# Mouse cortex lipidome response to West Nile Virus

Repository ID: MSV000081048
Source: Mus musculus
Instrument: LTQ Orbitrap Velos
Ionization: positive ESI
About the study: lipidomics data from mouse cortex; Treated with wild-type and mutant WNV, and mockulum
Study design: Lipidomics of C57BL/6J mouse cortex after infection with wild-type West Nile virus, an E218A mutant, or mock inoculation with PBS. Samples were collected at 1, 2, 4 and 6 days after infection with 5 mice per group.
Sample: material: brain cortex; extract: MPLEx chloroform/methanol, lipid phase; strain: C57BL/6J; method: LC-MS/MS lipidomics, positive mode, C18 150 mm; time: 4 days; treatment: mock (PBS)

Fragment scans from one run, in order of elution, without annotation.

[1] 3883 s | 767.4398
{"mass_to_charge": [669.608, 587.815, 749.908, 586.662, 626.631, 264.196, 605.676, 647.755, 710.742, 707.811, 269.198, 708.613, 750.653, 479.800, 503.270, 480.803, 723.565, 627.801, 427.365, 395.392, 589.939, 711.490], "y": [100, 76, 47, 32, 22, 21, 19, 17, 14, 12, 12, 12, 12, 11, 11, 9, 8, 7, 7, 7, 6, 6]}

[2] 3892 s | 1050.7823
{"mass_to_charge": [764.702, 526.348, 867.914, 991.858, 725.599, 446.353, 1033.103, 746.639, 544.374, 995.423, 400.254, 765.661, 766.687, 952.815, 474.383, 417.434, 830.738, 949.909, 502.665, 494.403, 1033.933, 990.710], "y": [100, 27, 26, 14, 13, 13, 12, 10, 8, 8, 7, 7, 6, 6, 5, 5, 5, 4, 4, 4, 4, 4]}

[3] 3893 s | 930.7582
{"mass_to_charge": [912.771, 911.751, 913.935, 870.574, 894.878, 840.069, 828.069, 789.571, 914.622, 607.947, 509.424, 886.945, 608.787, 674.756, 731.553, 853.087, 871.985, 869.718, 898.615, 312.083, 662.492, 548.505], "y": [100, 79, 67, 49, 45, 33, 31, 29, 28, 27, 27, 27, 26, 22, 21, 20, 20, 19, 19, 18, 17, 17]}

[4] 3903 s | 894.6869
{"mass_to_charge": [146.981, 711.624, 689.643, 835.617, 184.073, 467.252, 894.690, 265.252, 95.085], "y": [100, 61, 39, 13, 9, 6, 5, 3, 3]}

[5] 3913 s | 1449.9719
{"mass_to_charge": [874.595, 850.612, 851.569, 875.594, 848.526, 873.621, 849.622, 877.555, 876.772, 900.779, 872.434, 602.586, 576.649, 577.680, 852.520, 831.743, 903.590, 833.458, 1407.154, 601.621, 574.525, 1238.123], "y": [100, 93, 71, 66, 65, 46, 41, 40, 34, 34, 29, 26, 26, 23, 20, 17, 15, 13, 12, 11, 11, 11]}

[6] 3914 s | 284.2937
{"mass_to_charge": [284.290, 266.026, 267.190, 229.096, 249.206, 243.082, 125.074, 130.150, 187.001, 257.238, 116.104, 153.014, 187.886, 102.092, 197.091, 183.166, 152.159, 225.078, 103.136, 177.131, 239.168, 163.115], "y": [100, 17, 16, 4, 4, 4, 3, 3, 3, 3, 2, 2, 2, 2, 2, 1, 1, 1, 1, 1, 1, 1]}

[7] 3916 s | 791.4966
{"mass_to_charge": [612.624, 630.694, 264.185, 651.573, 774.717, 614.693, 613.663, 775.536, 694.661, 734.877, 762.632, 313.086, 702.659, 385.252, 652.823, 408.469], "y": [100, 56, 40, 13, 12, 11, 5, 5, 4, 4, 4, 4, 4, 3, 3, 3]}

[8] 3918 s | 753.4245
{"mass_to_charge": [392.370, 694.523, 736.482, 735.545, 393.325, 364.338, 361.412, 365.246, 655.601, 695.669, 340.048, 633.588, 612.744, 710.696, 708.744, 711.677, 390.357, 480.484, 744.474, 670.781, 677.700, 269.187], "y": [100, 97, 89, 87, 71, 52, 44, 35, 32, 32, 22, 20, 18, 16, 15, 12, 12, 11, 11, 9, 9, 8]}

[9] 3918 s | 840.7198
{"mass_to_charge": [655.608, 781.657, 822.851, 753.602, 742.742, 678.757, 822.165, 778.000, 793.566, 660.705, 208.019, 658.670, 644.163, 633.605, 823.866, 795.849, 553.440, 797.753, 581.453, 657.424, 448.384, 719.448], "y": [100, 41, 37, 23, 22, 20, 19, 17, 16, 15, 14, 12, 11, 10, 10, 10, 10, 8, 7, 7, 6, 6]}

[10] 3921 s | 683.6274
{"mass_to_charge": [429.081, 665.676, 666.671, 355.027, 578.652, 384.392, 311.253, 383.253, 341.042, 409.321, 563.604, 647.590, 493.266, 600.496, 399.377, 269.114, 381.452, 638.502, 397.399, 623.579, 667.648, 270.196], "y": [100, 81, 46, 29, 22, 16, 15, 14, 12, 9, 8, 7, 7, 6, 6, 5, 5, 5, 4, 4, 4, 4]}

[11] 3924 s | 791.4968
{"mass_to_charge": [435.441, 417.507, 606.663, 748.586, 650.589, 774.573, 322.020, 773.928, 709.433, 371.106, 184.044, 452.495, 605.623, 427.360, 728.722, 277.283, 281.230, 668.584, 195.208, 186.155], "y": [100, 32, 26, 17, 17, 16, 14, 12, 10, 8, 7, 7, 5, 4, 3, 3, 2, 2, 2, 2]}

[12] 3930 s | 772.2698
{"mass_to_charge": [221.084, 225.042, 149.045, 239.094, 299.061, 281.051, 184.073, 167.055, 295.103, 355.072, 120.966, 441.291, 674.513, 652.536, 313.112, 214.951, 653.292, 321.057, 743.890, 382.061, 102.119, 138.906], "y": [100, 72, 55, 41, 38, 26, 25, 18, 16, 7, 7, 6, 6, 5, 5, 4, 4, 4, 4, 4, 4, 4]}

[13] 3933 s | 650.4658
{"mass_to_charge": [443.319, 442.330, 444.293, 594.440, 593.467, 441.324, 387.229, 386.214, 348.162, 349.187, 592.711, 388.320, 385.232], "y": [100, 66, 53, 42, 24, 17, 10, 8, 7, 5, 5, 4, 3]}

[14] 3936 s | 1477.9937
{"mass_to_charge": [877.552, 876.499, 875.635, 903.967, 901.600, 601.805, 878.578, 851.663, 1460.117, 874.536, 827.164, 1337.133, 900.596, 835.194, 1449.192, 603.605, 1459.246, 600.668, 1348.338, 845.791, 1416.406, 1417.949], "y": [100, 46, 30, 28, 24, 22, 21, 21, 21, 19, 19, 19, 19, 15, 14, 13, 13, 13, 13, 12, 12, 12]}

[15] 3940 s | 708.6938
{"mass_to_charge": [551.328, 607.390, 495.264, 663.451, 439.202, 184.073], "y": [100, 62, 52, 16, 3, 3]}

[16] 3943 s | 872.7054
{"mass_to_charge": [183.956, 598.585, 689.687, 854.818, 599.576, 854.208, 184.938, 855.740, 785.036, 297.074, 337.170, 577.986, 647.519], "y": [100, 18, 8, 6, 6, 5, 5, 5, 3, 2, 2, 2, 2]}

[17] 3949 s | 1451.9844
{"mass_to_charge": [876.675, 851.566, 874.726, 601.722, 850.561, 875.631, 849.549, 877.543, 852.562, 824.779, 1434.082, 858.667, 900.653, 600.450, 576.466, 825.678, 847.558, 832.641, 575.623, 902.546, 623.632, 853.715], "y": [100, 80, 68, 61, 58, 52, 50, 49, 36, 24, 24, 24, 23, 23, 21, 20, 19, 17, 15, 15, 14, 13]}

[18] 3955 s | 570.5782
{"mass_to_charge": [423.490, 409.376, 553.432, 552.498, 534.704, 395.451, 199.167, 185.163, 554.595, 213.226, 525.565, 538.408, 510.174, 462.560, 488.586, 507.328, 476.426, 522.458, 343.347, 424.376, 541.447, 339.351], "y": [100, 88, 81, 46, 34, 30, 29, 25, 16, 16, 15, 14, 13, 12, 10, 9, 8, 8, 7, 7, 6, 6]}

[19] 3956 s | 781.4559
{"mass_to_charge": [407.428, 764.263, 389.414, 340.011, 683.722, 408.082, 765.026], "y": [100, 56, 54, 15, 4, 3, 3]}

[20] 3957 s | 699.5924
{"mass_to_charge": [429.337, 357.279, 681.626, 375.257, 269.249, 385.385, 682.605, 430.159], "y": [100, 50, 48, 14, 6, 3, 2, 2]}

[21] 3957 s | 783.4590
{"mass_to_charge": [407.413, 766.287, 409.429, 389.396, 391.475, 724.626, 390.427, 184.110, 342.045, 340.059, 723.517, 340.968, 603.857, 410.651, 642.705, 740.820, 578.788, 223.262, 250.238, 708.409, 277.282, 727.476], "y": [100, 90, 68, 36, 32, 31, 23, 12, 12, 11, 8, 7, 5, 4, 4, 4, 3, 3, 3, 2, 2, 2]}

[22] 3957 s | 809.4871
{"mass_to_charge": [184.073, 185.077, 264.267, 265.272, 544.784, 587.724, 297.034, 751.950, 622.385, 531.108, 95.085, 433.685, 358.875, 283.020, 628.434, 384.816, 762.001, 618.421, 111.071, 464.933, 347.921, 397.155], "y": [100, 16, 11, 5, 5, 5, 4, 4, 4, 4, 4, 4, 4, 4, 4, 4, 4, 4, 4, 4, 4, 4]}

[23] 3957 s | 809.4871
{"mass_to_charge": [629.832, 647.567, 628.660, 631.508, 791.961, 617.772, 552.247, 485.089, 503.477, 661.711, 707.049, 201.175, 483.326, 567.484, 652.406, 800.170, 737.679, 646.707, 750.637, 653.630, 277.057, 283.114], "y": [100, 70, 48, 32, 26, 21, 16, 15, 12, 10, 10, 10, 10, 8, 6, 6, 5, 5, 4, 4, 3, 3]}

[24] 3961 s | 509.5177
{"mass_to_charge": [455.536, 491.571, 437.439, 242.223, 399.423, 207.211, 272.285, 417.443, 457.017, 339.969, 139.024, 419.461, 266.223, 434.682, 277.339, 225.275], "y": [100, 19, 18, 7, 6, 6, 4, 4, 3, 3, 3, 2, 2, 2, 2, 2]}

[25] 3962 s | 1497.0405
{"mass_to_charge": [871.518, 899.536, 921.546, 872.456, 900.507, 873.524, 903.510, 897.608, 922.625, 898.604, 853.528, 893.493, 875.534, 854.528, 874.525, 597.615, 881.571, 920.923, 625.680, 895.539, 626.702, 894.634], "y": [100, 85, 68, 59, 59, 48, 39, 36, 33, 31, 27, 25, 25, 23, 21, 17, 16, 15, 15, 15, 13, 12]}

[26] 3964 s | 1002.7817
{"mass_to_charge": [1002.787, 984.220, 797.851, 978.587, 942.844, 967.832, 435.210, 478.469, 918.675, 700.573, 591.485, 962.237, 900.819, 957.790, 741.727, 608.415, 620.309, 285.056, 367.730], "y": [100, 85, 27, 24, 19, 19, 19, 14, 13, 11, 9, 9, 7, 6, 6, 6, 5, 4, 2]}

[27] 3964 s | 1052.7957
{"mass_to_charge": [993.981, 526.360, 766.961, 1035.179, 992.807, 806.074, 966.243, 770.300, 869.809, 544.599, 554.473, 778.887, 1011.078, 555.608, 1008.953, 954.975, 420.459, 430.244, 965.138, 765.176, 448.102, 389.091], "y": [100, 53, 50, 33, 16, 15, 14, 11, 10, 10, 10, 9, 7, 7, 7, 7, 7, 6, 6, 6, 5, 5]}

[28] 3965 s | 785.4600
{"mass_to_charge": [768.518, 726.700, 479.756, 767.714, 766.805, 659.694, 407.332, 223.276, 184.069, 427.369, 321.383, 408.483, 517.135, 340.249], "y": [100, 76, 52, 43, 40, 22, 21, 19, 15, 13, 11, 11, 11, 8]}

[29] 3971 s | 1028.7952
{"mass_to_charge": [998.977, 972.689, 758.667, 1012.016, 893.913, 717.563, 777.864, 757.616, 441.253, 968.621, 629.529, 1012.645, 568.730, 572.821, 775.526, 854.978, 735.919, 665.638, 645.451, 1010.582, 1025.963], "y": [100, 59, 58, 58, 35, 32, 32, 27, 25, 25, 23, 21, 21, 21, 21, 16, 14, 13, 11, 7, 5]}

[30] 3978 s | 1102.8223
{"mass_to_charge": [1043.811, 1046.750, 919.825, 550.394, 792.687, 774.812, 1084.985, 1045.887, 1042.843, 451.448, 851.757, 1060.181, 1058.063, 492.477, 918.900, 923.046, 495.482, 745.052, 929.114, 752.580, 1000.895, 568.518], "y": [100, 69, 39, 27, 26, 26, 13, 10, 10, 9, 9, 9, 8, 8, 7, 7, 6, 6, 6, 6, 5, 5]}

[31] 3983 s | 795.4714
{"mass_to_charge": [615.736, 614.636, 777.898, 264.242, 633.679, 669.534, 603.746, 632.745, 703.805, 479.549, 197.088, 616.687, 766.371, 763.806, 369.434, 368.432, 482.782, 760.694, 767.849, 675.531, 774.391, 778.539], "y": [100, 30, 27, 22, 20, 7, 7, 6, 6, 5, 5, 5, 4, 4, 4, 4, 4, 4, 3, 3, 3, 3]}

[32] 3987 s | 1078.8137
{"mass_to_charge": [1021.627, 792.818, 1061.075, 428.136, 468.404, 416.405, 474.370, 470.541, 768.472, 443.439, 1047.848, 902.586], "y": [100, 82, 67, 67, 66, 59, 51, 49, 46, 37, 28, 16]}

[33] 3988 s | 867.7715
{"mass_to_charge": [687.704, 850.008, 705.842, 809.654, 611.453, 847.848, 850.847, 770.590, 808.842, 831.873, 674.981, 404.476, 603.376, 821.896, 684.681, 791.815, 661.556, 499.195, 462.417, 593.558, 685.407, 781.667], "y": [100, 65, 41, 33, 27, 26, 20, 17, 17, 16, 15, 13, 12, 11, 11, 11, 10, 9, 9, 9, 9, 9]}

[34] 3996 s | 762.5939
{"mass_to_charge": [183.994, 185.009, 185.970, 577.619, 744.812, 621.683], "y": [100, 10, 3, 3, 3, 2]}

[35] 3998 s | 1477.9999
{"mass_to_charge": [876.527, 875.531, 877.606, 900.534, 852.541, 874.509, 899.477, 851.535, 901.536, 878.565, 601.547, 873.480, 603.538, 602.561, 902.519, 853.513, 850.608, 578.567, 577.532, 879.576, 626.568, 625.585], "y": [100, 95, 91, 81, 63, 59, 58, 51, 50, 47, 37, 37, 31, 29, 28, 21, 21, 21, 20, 18, 17, 14]}

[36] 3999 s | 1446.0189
{"mass_to_charge": [871.491, 848.774, 849.534, 872.632, 576.665, 876.760, 835.990, 1190.708, 1418.389, 617.319, 855.455, 1139.789, 819.634, 898.461, 1384.575, 895.522, 1428.186, 897.610, 573.134, 1190.050, 822.553, 1392.467], "y": [100, 39, 38, 29, 28, 26, 23, 22, 19, 18, 17, 17, 15, 15, 14, 14, 12, 12, 12, 11, 11, 10]}

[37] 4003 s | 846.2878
{"mass_to_charge": [221.084, 184.073, 225.042, 149.045, 239.094, 299.061, 281.051, 295.103, 167.055, 355.070, 369.120, 209.012, 423.304, 207.031, 285.007, 477.357, 313.113, 709.291, 185.077, 572.079, 604.960, 116.016], "y": [100, 91, 75, 60, 42, 35, 27, 26, 12, 11, 9, 6, 5, 4, 4, 4, 3, 3, 3, 3, 3, 2]}

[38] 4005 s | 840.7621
{"mass_to_charge": [822.880, 507.581, 660.842, 742.973, 824.052, 573.888, 777.814, 528.566, 659.662, 678.964, 550.701, 699.884, 795.975, 418.960, 508.229, 741.059, 712.615, 184.031, 606.523, 636.618, 584.321, 730.395], "y": [100, 76, 45, 33, 32, 32, 30, 23, 21, 20, 17, 17, 15, 15, 15, 14, 13, 13, 12, 12, 11, 11]}

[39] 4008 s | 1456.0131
{"mass_to_charge": [851.587, 879.490, 880.327, 878.580, 852.521, 881.640, 850.440, 876.874, 1438.241, 577.608, 877.727, 576.623, 606.632, 854.823, 603.592, 578.503, 605.735, 1437.530, 602.572, 829.318, 853.533, 604.562], "y": [100, 91, 83, 77, 69, 64, 59, 38, 36, 31, 29, 25, 23, 21, 18, 18, 18, 17, 17, 14, 13, 11]}

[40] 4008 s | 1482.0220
{"mass_to_charge": [877.558, 879.569, 878.564, 880.597, 876.473, 603.584, 605.558, 875.552, 602.636, 604.625, 601.555, 606.612, 881.671, 883.298, 859.715, 863.510, 861.594, 860.554, 1372.782, 903.784, 857.561, 1463.940], "y": [100, 100, 85, 59, 47, 33, 29, 20, 20, 18, 17, 10, 9, 9, 6, 6, 6, 5, 5, 5, 4, 4]}

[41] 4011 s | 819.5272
{"mass_to_charge": [463.545, 445.546, 361.297, 802.275, 801.369, 763.644, 796.237, 782.951, 322.141, 802.980, 722.725, 515.379, 371.308, 567.114, 509.571, 761.657, 760.427, 185.010, 693.887, 697.066, 621.927, 547.981], "y": [100, 53, 13, 12, 11, 11, 10, 9, 8, 7, 7, 7, 7, 6, 6, 6, 6, 6, 5, 5, 5, 5]}

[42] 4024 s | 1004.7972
{"mass_to_charge": [986.143, 987.091, 985.159, 664.770, 821.037, 667.843, 339.420, 575.021, 505.188, 355.360, 453.388, 765.691, 988.129, 468.474, 958.023, 735.777, 834.110, 632.839, 906.608, 730.883, 653.923, 644.783], "y": [100, 83, 39, 33, 31, 24, 24, 24, 23, 21, 21, 20, 19, 18, 18, 15, 14, 14, 13, 13, 12, 11]}

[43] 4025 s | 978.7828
{"mass_to_charge": [960.148, 960.833, 708.899, 898.472, 264.282, 941.971, 952.915, 894.894, 936.010, 742.614, 588.610, 537.212, 920.102, 374.184, 918.163, 824.971, 919.475, 890.326, 735.892, 727.289, 855.160], "y": [100, 78, 33, 29, 28, 27, 26, 22, 21, 20, 19, 16, 12, 12, 12, 12, 11, 11, 9, 8, 5]}

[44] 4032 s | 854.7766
{"mass_to_charge": [836.918, 740.904, 837.752, 795.196, 838.803, 510.294, 415.370, 578.950, 183.935, 551.363, 653.959, 710.714, 700.802, 575.569, 567.621, 817.625, 682.550, 556.439, 235.187, 798.625, 560.887, 818.838], "y": [100, 37, 36, 33, 32, 26, 22, 22, 22, 19, 19, 17, 17, 16, 15, 14, 13, 13, 13, 12, 11, 11]}

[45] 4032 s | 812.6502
{"mass_to_charge": [184.073, 207.997, 605.548, 120.966, 185.077, 627.530, 186.077, 671.503, 109.102, 264.268, 197.080, 265.270, 95.085, 164.008, 714.473, 110.021, 146.982, 125.000, 121.101], "y": [100, 90, 19, 16, 12, 8, 5, 4, 3, 3, 3, 3, 3, 3, 3, 2, 2, 2, 2]}

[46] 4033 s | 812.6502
{"mass_to_charge": [632.705, 650.800, 794.884, 630.827, 725.544, 714.664, 207.995, 795.853, 634.661, 627.641, 605.674, 631.768, 184.020, 803.615, 656.693, 649.797, 770.623, 500.571, 715.451, 454.411, 508.117, 758.981], "y": [100, 51, 47, 20, 19, 19, 18, 17, 16, 16, 16, 15, 12, 9, 8, 8, 7, 7, 6, 6, 6, 6]}

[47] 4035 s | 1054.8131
{"mass_to_charge": [995.916, 768.559, 1037.061, 871.758, 750.840, 994.797, 1036.081, 998.688, 1008.326, 1019.105, 686.601, 970.653, 570.602, 972.051, 1009.167, 773.022, 409.323, 856.032, 814.716, 526.428, 1020.793, 942.714], "y": [100, 30, 30, 22, 8, 7, 6, 6, 5, 5, 4, 4, 4, 4, 3, 3, 3, 3, 3, 3, 3, 3]}

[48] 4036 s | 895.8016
{"mass_to_charge": [836.693, 877.893, 498.346, 859.954, 879.024, 877.192, 849.952, 568.621, 879.710, 810.481, 319.107, 253.907, 733.838, 627.873, 853.136, 792.783, 320.242, 717.852, 577.527, 797.779, 551.527, 567.487], "y": [100, 75, 35, 28, 21, 16, 13, 12, 11, 11, 10, 9, 9, 8, 8, 8, 8, 8, 8, 8, 8, 7]}

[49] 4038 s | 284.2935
{"mass_to_charge": [284.291, 266.196, 248.305, 116.050, 164.176, 88.098, 129.071, 225.106, 147.010, 153.136, 155.083, 220.034, 175.205, 136.007, 224.251, 170.214, 243.263, 180.133, 152.086, 125.993, 130.064, 268.175], "y": [100, 24, 20, 2, 2, 2, 1, 1, 1, 1, 1, 1, 1, 1, 1, 1, 1, 1, 1, 1, 1, 1]}

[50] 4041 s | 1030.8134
{"mass_to_charge": [1012.975, 975.037, 747.551, 1012.005, 990.990, 1013.641, 755.855, 733.710, 973.800, 766.686, 992.124, 984.210, 651.419, 877.219, 1001.026, 950.875, 968.210, 985.882, 893.219, 877.998, 996.136, 779.299], "y": [100, 76, 56, 51, 50, 41, 38, 37, 35, 35, 30, 30, 29, 29, 28, 27, 26, 25, 22, 22, 21, 20]}

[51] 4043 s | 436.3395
{"mass_to_charge": [98.984, 210.950, 149.023, 212.947, 171.150, 123.117, 121.100, 387.913, 200.846, 191.172, 347.337], "y": [100, 11, 10, 7, 4, 4, 3, 3, 3, 3, 3]}

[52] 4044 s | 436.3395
{"mass_to_charge": [391.355, 322.939, 418.405, 324.957, 393.055, 401.321, 377.705, 210.993, 336.102, 213.031, 434.307, 267.780, 381.357, 404.456, 326.876, 394.315, 240.231, 315.096, 184.160], "y": [100, 17, 15, 13, 10, 9, 5, 4, 4, 4, 3, 3, 3, 3, 3, 2, 2, 2, 2]}

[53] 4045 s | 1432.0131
{"mass_to_charge": [853.574, 780.613, 1361.415, 835.764, 797.903, 851.639, 606.371, 826.535, 950.572, 852.905, 547.642, 805.610, 827.621, 854.545, 855.551, 1119.914, 1413.659, 553.466, 769.232, 660.575, 802.649, 842.602], "y": [100, 61, 39, 38, 35, 34, 33, 28, 27, 27, 27, 26, 26, 25, 24, 24, 23, 19, 18, 18, 18, 17]}

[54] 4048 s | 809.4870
{"mass_to_charge": [435.440, 417.439, 792.436, 340.053, 418.197, 791.193], "y": [100, 43, 29, 17, 3, 3]}

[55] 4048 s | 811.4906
{"mass_to_charge": [435.473, 437.432, 794.547, 436.473, 417.461, 419.445, 793.624, 339.965, 752.659, 341.963, 713.561, 184.032, 341.019, 751.672, 630.803, 631.822, 349.425, 768.835, 628.638, 185.167, 291.345, 438.035], "y": [100, 93, 58, 52, 46, 41, 24, 22, 17, 17, 15, 15, 8, 7, 5, 5, 5, 4, 4, 3, 3, 3]}

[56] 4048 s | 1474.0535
{"mass_to_charge": [274.969, 1297.352, 256.958, 604.538, 576.504, 95.086, 339.288, 603.528, 1263.019, 278.943, 106.861, 1259.085, 691.268, 309.938, 296.947, 282.286, 1081.959, 625.502, 522.369, 120.136, 621.100, 250.969], "y": [100, 23, 11, 9, 9, 8, 8, 8, 8, 7, 7, 7, 6, 6, 6, 5, 5, 5, 5, 5, 5, 5]}

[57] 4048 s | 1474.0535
{"mass_to_charge": [899.556, 900.525, 850.582, 849.562, 871.431, 872.473, 898.506, 897.626, 851.514, 873.658, 878.571, 877.666, 874.510, 575.548, 853.488, 852.475, 875.473, 881.407, 604.449, 603.609, 876.544, 626.565], "y": [100, 89, 58, 53, 49, 42, 39, 38, 33, 28, 27, 27, 25, 23, 17, 16, 16, 15, 15, 13, 13, 12]}

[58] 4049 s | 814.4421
{"mass_to_charge": [814.443, 184.073, 673.516, 164.008, 120.966, 207.997, 423.382, 651.534, 335.687, 716.469, 292.852, 501.139, 279.700, 327.851, 645.050, 336.935, 416.089, 578.431, 220.820, 640.543, 178.933, 561.566], "y": [100, 53, 35, 13, 9, 9, 8, 7, 3, 3, 3, 3, 3, 3, 3, 3, 3, 3, 3, 3, 2, 2]}

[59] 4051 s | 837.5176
{"mass_to_charge": [658.848, 820.865, 423.667, 779.939, 761.806, 819.725, 697.505, 795.686, 204.181, 410.308, 768.725, 656.565, 778.744], "y": [100, 76, 66, 33, 32, 31, 30, 19, 19, 16, 14, 12, 9]}

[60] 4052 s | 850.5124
{"mass_to_charge": [831.839, 833.833, 832.997, 538.392, 712.431, 728.296, 791.883, 576.769, 385.295, 726.742], "y": [100, 57, 50, 27, 27, 24, 21, 17, 13, 13]}
